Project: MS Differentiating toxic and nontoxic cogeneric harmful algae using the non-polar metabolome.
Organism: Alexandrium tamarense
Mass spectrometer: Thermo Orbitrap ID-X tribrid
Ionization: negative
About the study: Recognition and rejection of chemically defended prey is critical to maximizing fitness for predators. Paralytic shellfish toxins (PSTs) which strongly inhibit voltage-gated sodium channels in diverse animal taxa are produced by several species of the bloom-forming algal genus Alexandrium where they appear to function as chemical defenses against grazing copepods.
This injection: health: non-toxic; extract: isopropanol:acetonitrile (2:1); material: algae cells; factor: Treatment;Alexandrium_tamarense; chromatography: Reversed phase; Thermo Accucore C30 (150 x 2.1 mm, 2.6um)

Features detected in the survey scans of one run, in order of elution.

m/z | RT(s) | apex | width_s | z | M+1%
509.369 | 155 | 9.5e4 | 4 | - | -
898.554 | 155 | 8.0e4 | 4 | - | -
999.514 | 155 | 7.2e4 | 3 | 1 | 74
911.585 | 155 | 3.2e5 | 4 | 1 | 36
1087.495 | 155 | 2.9e5 | 4 | 1 | 77
1856.030 | 155 | 2.7e5 | 3 | 1 | 95
927.511 | 155 | 2.5e5 | 2 | 1 | 64
1685.941 | 155 | 1.8e5 | 3 | 1 | 103
990.507 | 155 | 1.6e5 | 3 | 1 | 54
653.380 | 155 | 1.5e5 | 2 | - | -
683.474 | 155 | 1.4e5 | 21 | - | -
805.490 | 155 | 1.4e5 | 15 | - | -
669.437 | 155 | 1.1e5 | 5 | 1 | 41
484.365 | 155 | 9.8e4 | 3 | - | -
884.575 | 155 | 9.7e4 | 3 | - | -
1034.578 | 155 | 9.3e4 | 7 | - | -
903.515 | 155 | 8.9e4 | 4 | - | -
967.569 | 155 | 7.8e4 | 6 | - | -
584.359 | 155 | 7.5e4 | 2 | - | -
977.600 | 156 | 4.0e5 | 2 | 1 | 52
655.421 | 156 | 2.3e5 | 3 | 1 | 48
767.510 | 156 | 2.0e5 | 4 | - | -
641.380 | 156 | 1.6e5 | 4 | - | -
785.506 | 156 | 1.6e5 | 4 | 1 | 53
299.259 | 156 | 1.5e5 | 4 | - | -
882.559 | 156 | 1.3e5 | 5 | - | -
890.601 | 156 | 1.0e5 | 3 | 1 | 73
641.427 | 156 | 9.4e4 | 2 | - | -
1091.578 | 156 | 8.6e4 | 3 | - | -
881.510 | 156 | 7.9e4 | 3 | - | -
529.366 | 156 | 7.4e4 | 2 | - | -
896.590 | 156 | 7.0e4 | 4 | - | -
767.451 | 156 | 3.4e5 | 4 | 1 | 35
423.384 | 156 | 2.2e5 | 3 | - | -
655.396 | 156 | 1.9e5 | 3 | 1 | 53
831.490 | 156 | 1.4e5 | 4 | 1 | 48
855.559 | 156 | 1.1e5 | 2 | - | -
940.526 | 156 | 9.6e4 | 3 | - | -
810.517 | 156 | 9.1e4 | 3 | - | -
1045.588 | 156 | 7.4e4 | 2 | - | -
475.328 | 157 | 2.6e5 | 4 | 1 | 28
477.344 | 157 | 1.5e5 | 3 | - | -
1033.575 | 157 | 1.4e5 | 7 | - | -
785.448 | 157 | 1.3e5 | 2 | - | -
543.316 | 157 | 1.1e5 | 2 | - | -
683.428 | 157 | 1.0e5 | 3 | - | -
573.355 | 157 | 9.8e4 | 2 | - | -
820.558 | 157 | 9.4e4 | 3 | - | -
1905.050 | 158 | 3.6e5 | 5 | - | -
375.315 | 158 | 3.0e5 | 3 | - | -
459.363 | 158 | 2.9e5 | 4 | - | -
1162.920 | 158 | 2.3e5 | 4 | - | -
895.554 | 158 | 2.2e5 | 6 | 1 | 55
773.446 | 158 | 1.3e5 | 2 | - | -
1009.209 | 158 | 1.1e5 | 3 | - | -
1859.048 | 158 | 9.6e4 | 4 | - | -
499.322 | 158 | 8.8e4 | 3 | - | -
453.395 | 158 | 7.5e4 | 3 | - | -
355.158 | 158 | 3.0e5 | 2 | - | -
750.409 | 158 | 2.0e5 | 2 | - | -
761.488 | 158 | 1.8e5 | 5 | - | -
729.178 | 158 | 1.1e5 | 4 | - | -
879.559 | 158 | 7.9e4 | 6 | - | -
836.471 | 158 | 7.4e4 | 3 | - | -
927.581 | 159 | 1.4e5 | 3 | - | -
928.584 | 159 | 1.3e5 | 3 | - | -
886.554 | 159 | 9.6e4 | 4 | - | -
847.522 | 159 | 7.3e4 | 12 | - | -
980.546 | 159 | 3.8e5 | 5 | - | -
664.479 | 159 | 3.7e5 | 3 | 1 | 44
667.479 | 159 | 2.1e5 | 4 | 1 | 40
899.586 | 159 | 2.0e5 | 5 | 1 | 64
966.917 | 159 | 1.8e5 | 4 | - | -
244.011 | 159 | 8.2e4 | 4 | - | -
992.522 | 160 | 3.5e5 | 5 | 1 | 60
173.436 | 160 | 2.8e5 | 10 | - | -
585.400 | 160 | 2.7e5 | 5 | 1 | 40
984.261 | 160 | 1.7e5 | 4 | - | -
930.516 | 160 | 1.3e5 | 5 | 1 | 77
673.344 | 160 | 1.2e5 | 4 | - | -
967.908 | 160 | 1.0e5 | 3 | - | -
788.485 | 160 | 8.2e4 | 7 | - | -
493.427 | 160 | 7.8e4 | 6 | - | -
173.435 | 160 | 2.7e5 | 4 | - | -
721.420 | 160 | 2.3e5 | 4 | 1 | 39
982.586 | 160 | 1.9e5 | 4 | - | -
1003.527 | 160 | 1.7e5 | 4 | - | -
998.539 | 160 | 1.6e5 | 6 | - | -
755.474 | 160 | 1.5e5 | 4 | 1 | 68
905.531 | 160 | 1.1e5 | 4 | - | -
992.485 | 160 | 1.1e5 | 4 | - | -
883.591 | 160 | 1.0e5 | 4 | 1 | 67
723.484 | 160 | 8.5e4 | 4 | - | -
959.011 | 160 | 8.0e4 | 4 | - | -
902.549 | 161 | 3.6e5 | 4 | 1 | 53
853.580 | 161 | 3.1e5 | 6 | - | -
685.407 | 161 | 2.4e5 | 5 | 1 | 43
837.548 | 161 | 1.9e5 | 6 | 1 | 60
255.233 | 161 | 1.6e5 | 5 | - | -
597.390 | 161 | 1.3e5 | 6 | 1 | 47
